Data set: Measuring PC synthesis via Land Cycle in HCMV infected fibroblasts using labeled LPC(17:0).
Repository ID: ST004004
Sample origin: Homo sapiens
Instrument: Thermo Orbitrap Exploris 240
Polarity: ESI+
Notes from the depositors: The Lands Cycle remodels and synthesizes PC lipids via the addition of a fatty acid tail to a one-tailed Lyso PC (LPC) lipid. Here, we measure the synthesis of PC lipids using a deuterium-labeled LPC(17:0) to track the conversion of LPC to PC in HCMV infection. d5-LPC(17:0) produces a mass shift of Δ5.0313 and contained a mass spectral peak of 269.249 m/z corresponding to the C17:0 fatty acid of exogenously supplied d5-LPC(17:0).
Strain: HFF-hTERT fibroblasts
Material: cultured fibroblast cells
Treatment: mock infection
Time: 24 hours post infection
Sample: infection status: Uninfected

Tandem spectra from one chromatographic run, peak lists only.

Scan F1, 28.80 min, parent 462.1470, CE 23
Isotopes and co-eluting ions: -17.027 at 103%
[52.9552, 6318]
[87.1066, 5225]
[89.0210, 5718]
[103.9167, 5005]
[133.1254, 6274]
[202.0657, 9429]
[202.0891, 10000]

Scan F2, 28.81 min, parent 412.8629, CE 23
[55.8520, 7775]
[59.4015, 10000]
[85.5678, 8750]
[86.3947, 9080]
[91.4782, 7734]
[91.9563, 7926]
[98.4104, 7848]
[106.7005, 8123]
[132.5978, 9496]
[157.4965, 7875]
[191.5956, 7523]
[257.5119, 8155]
[282.9059, 9799]

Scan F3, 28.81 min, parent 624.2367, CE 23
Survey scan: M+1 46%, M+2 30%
[66.0548, 5166]
[94.9432, 5039]
[95.0305, 5137]
[295.1035, 10000]
[307.7999, 5435]
[338.2555, 5161]
[348.6844, 5562]

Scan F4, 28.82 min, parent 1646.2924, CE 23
[160.9945, 7578]
[248.9801, 8198]
[318.8906, 7695]
[482.4584, 10000]
[828.7971, 8828]

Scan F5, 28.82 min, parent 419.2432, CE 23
[51.5235, 8135]
[57.3551, 6689]
[80.4747, 7139]
[117.8193, 6738]
[120.9834, 9014]
[125.0227, 6807]
[197.3185, 6836]
[338.5428, 6440]
[350.8927, 10000]

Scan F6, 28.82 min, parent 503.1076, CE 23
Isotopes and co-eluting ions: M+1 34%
[128.9851, 1764]
[141.0553, 2053]
[164.1574, 1786]
[167.0562, 1854]
[281.0510, 3196]
[299.0617, 10000]
[331.9711, 2253]
[415.0049, 2227]
[415.0365, 7271]
[460.1447, 2286]
[463.5118, 1904]

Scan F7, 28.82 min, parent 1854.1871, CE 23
[150.0715, 7964]
[174.2733, 7646]
[212.3251, 8691]
[284.0864, 7661]
[497.7769, 8086]
[505.3933, 8086]
[1047.6971, 8433]
[1061.2637, 8486]
[1226.5560, 8672]
[1623.7694, 10000]

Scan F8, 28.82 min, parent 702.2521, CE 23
[90.0265, 7104]
[233.2971, 8081]
[269.7685, 7324]
[347.7400, 10000]

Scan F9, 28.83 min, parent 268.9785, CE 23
[94.9559, 8975]
[102.0677, 9937]
[117.8436, 10000]
[130.8962, 8838]
[155.1723, 9907]

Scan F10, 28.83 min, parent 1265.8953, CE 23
[183.0219, 6343]
[184.9342, 4470]
[202.0658, 10000]
[319.0804, 4382]
[324.0229, 4377]
[430.2027, 5640]
[526.9236, 4731]

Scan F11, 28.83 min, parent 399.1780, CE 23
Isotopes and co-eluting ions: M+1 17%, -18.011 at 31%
[60.0218, 227]
[90.0830, 231]
[138.0627, 194]
[399.1775, 10000]

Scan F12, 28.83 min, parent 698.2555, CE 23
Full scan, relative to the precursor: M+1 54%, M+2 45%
[94.9860, 5151]
[125.8503, 5483]
[239.0955, 6963]
[246.7324, 5815]
[265.9240, 6953]
[295.1027, 9263]
[331.9532, 5103]
[369.1214, 10000]
[421.9476, 5283]
[567.4681, 5874]
